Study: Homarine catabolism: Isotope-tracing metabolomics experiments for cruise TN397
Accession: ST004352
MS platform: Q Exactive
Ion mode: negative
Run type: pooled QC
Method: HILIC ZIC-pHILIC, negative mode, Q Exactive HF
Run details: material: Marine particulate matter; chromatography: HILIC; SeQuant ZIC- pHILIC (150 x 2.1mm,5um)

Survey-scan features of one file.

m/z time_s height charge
155.0354 135 8.4e4 -
126.0299 135 7.8e4 -
141.0660 135 6.5e4 -
201.1242 135 3.2e5 -
187.0611 135 2.7e5 -
156.9957 135 1.0e5 -
141.0548 135 7.5e4 -
113.0233 135 7.1e4 -
150.0011 136 2.9e5 -
231.1351 136 1.4e5 -
417.2288 136 1.0e5 -
314.0845 136 9.7e4 -
225.1607 136 7.5e4 -
228.0888 136 7.1e4 -
158.0815 136 6.5e4 -
231.0872 136 6.0e4 -
227.0570 136 4.7e4 -
182.0123 137 4.1e5 -
129.0548 137 3.7e5 -
117.0547 137 2.9e5 -
198.0782 137 2.7e5 -
200.0939 137 2.3e5 -
187.1083 137 2.1e5 -
173.0457 137 2.0e5 -
119.0241 137 1.9e5 -
207.1024 137 1.9e5 -
95.0603 137 1.6e5 -
99.0440 137 1.6e5 -
149.0824 137 1.5e5 -
111.0077 137 1.4e5 -
179.0570 137 1.2e5 -
239.1056 137 1.1e5 -
101.0233 137 1.1e5 -
146.0544 137 1.1e5 -
218.1047 137 1.0e5 -
201.0890 137 9.7e4 -
180.0775 137 9.4e4 -
108.0444 137 8.9e4 -
137.0711 137 8.0e4 -
131.0434 137 7.5e4 -
255.0998 137 7.1e4 -
197.0823 137 6.9e4 -
229.0844 137 6.4e4 -
215.0933 137 6.4e4 -
230.1048 137 6.3e4 -
139.0616 137 5.5e4 -
226.0736 137 5.4e4 -
200.0573 137 5.3e4 -
129.0296 137 4.7e4 -
99.0077 138 1.8e5 -
258.1463 138 1.2e5 -
215.0999 138 9.1e4 -
143.0347 138 8.9e4 -
251.1043 138 7.4e4 -
152.9855 138 6.2e4 -
61.0018 139 1.7e5 -
289.0933 139 1.7e5 -
107.0491 139 4.2e4 -
228.0697 141 5.3e4 -
213.0736 142 1.2e5 -
90.9702 142 6.6e4 -
169.0976 144 2.1e5 -
95.9750 144 6.6e4 -
171.1383 145 7.2e4 -
80.0106 145 6.1e4 -
93.0334 145 2.9e5 -
126.0299 145 6.6e4 -
115.0058 145 5.4e4 -
124.9904 145 4.3e4 -
96.0192 146 5.1e4 -
61.0367 147 7.9e4 -
127.0026 147 5.1e4 -
226.9485 147 4.6e4 -
117.0192 148 5.9e4 -
128.0344 148 5.8e4 -
96.0444 148 5.8e4 -
176.0824 148 5.7e4 -
97.0032 148 5.2e4 -
178.0617 148 4.3e4 -
117.0910 149 7.3e4 -
155.0352 150 4.9e4 -
139.9372 150 3.9e4 -
154.9978 151 6.8e4 -
151.0505 151 6.1e4 -
122.0349 152 3.1e5 -
214.0807 152 1.1e5 -
91.0389 152 6.2e4 -
116.0343 152 4.8e4 -
201.1244 152 4.7e4 -
168.0494 153 1.4e5 -
336.3276 153 4.2e4 -
137.0540 154 4.4e4 -
170.9962 155 7.8e4 -
109.9409 155 4.9e4 -
117.9277 155 4.0e4 -
122.0349 156 4.2e5 -
79.9562 156 4.3e4 -
61.0271 157 1.1e5 -
124.0039 158 4.7e4 -
136.8907 158 4.3e4 -
199.1701 158 4.2e4 -
211.9118 158 4.2e4 -
114.9350 159 1.1e5 -
117.0196 159 1.1e5 -
187.0814 159 4.2e4 -
239.1128 159 4.1e4 -
224.0941 159 3.9e4 -
311.1693 160 3.9e4 -
213.0736 161 8.9e4 -
116.9335 161 8.5e4 -
61.0050 161 6.2e4 -
337.9064 162 7.0e4 -
265.1296 162 5.5e4 -
248.7662 162 4.3e4 -
336.3277 163 5.4e4 -
117.0546 163 4.5e4 -
123.0302 166 5.9e4 -
117.0194 166 1.1e5 -
191.0569 166 7.3e4 -
93.0196 166 7.1e4 -
154.0614 166 6.7e4 -
182.0123 166 6.1e4 -
119.0434 168 5.4e4 -
238.1277 169 4.7e4 -
96.0193 169 4.6e4 -
170.0465 169 4.1e4 -
149.0541 170 7.0e4 -
178.0727 170 6.0e4 -
82.0480 170 4.8e4 -
293.1764 171 7.8e4 -
82.9597 171 6.0e4 -
99.0077 171 6.0e4 -
180.0774 171 4.7e4 -
124.0587 171 4.6e4 -
227.2018 171 4.1e4 -
114.9352 172 1.1e5 -
218.1046 172 6.1e4 -
227.1050 172 5.6e4 -
248.7665 172 5.2e4 -
164.0570 172 4.8e4 -
147.0552 172 4.6e4 -
85.0032 172 4.1e4 -
132.0387 173 4.4e4 -
91.0389 174 5.1e4 -
152.0822 174 4.8e4 -
61.0088 174 4.8e4 -
196.9102 174 4.7e4 -
105.9824 174 4.1e4 -
117.0196 175 1.0e5 -
61.0431 175 5.6e4 -
109.9409 176 4.5e4 -
213.0892 177 1.1e5 -
241.0840 177 5.4e4 -
164.0652 177 5.2e4 -
165.0409 177 4.3e4 -
223.0736 177 4.3e4 -
111.0553 178 4.3e5 -
243.0999 178 6.1e4 -
132.0193 178 5.7e4 -
107.0604 178 5.5e4 -
115.0138 178 5.5e4 -
176.0572 178 7.9e4 -
66.0166 178 6.0e4 -
96.9837 178 5.2e4 -
110.0369 178 4.7e4 -
133.9908 179 9.9e4 -
63.9994 179 9.6e4 -
141.0660 179 5.9e4 -
122.0544 179 5.7e4 -
222.9698 180 4.6e4 -
61.0016 181 2.3e5 -
119.0353 181 9.8e4 -
230.1047 181 7.7e4 -
211.0735 181 6.8e4 -
137.0711 181 6.1e4 -
93.0195 181 4.5e4 -
82.9598 182 7.2e4 -
187.1084 183 5.3e4 -
117.0448 184 9.9e4 -
214.0814 185 8.9e4 -
112.0393 185 8.5e4 -
151.0505 185 8.2e4 -
150.0300 185 7.9e4 -
88.0393 185 7.8e4 -
228.0888 185 7.8e4 -
134.0544 185 7.2e4 -
200.0574 185 6.8e4 -
131.0434 185 6.5e4 -
108.0444 185 6.4e4 -
96.0444 185 6.3e4 -
126.0381 185 4.7e4 -
99.0077 185 4.6e4 -
139.0616 186 6.6e4 -
164.0570 186 5.5e4 -
116.9334 186 5.5e4 -
129.0297 186 4.9e4 -
134.0463 186 4.8e4 -
215.1046 186 4.8e4 -
119.0604 187 1.8e5 -
123.0302 187 6.7e4 -
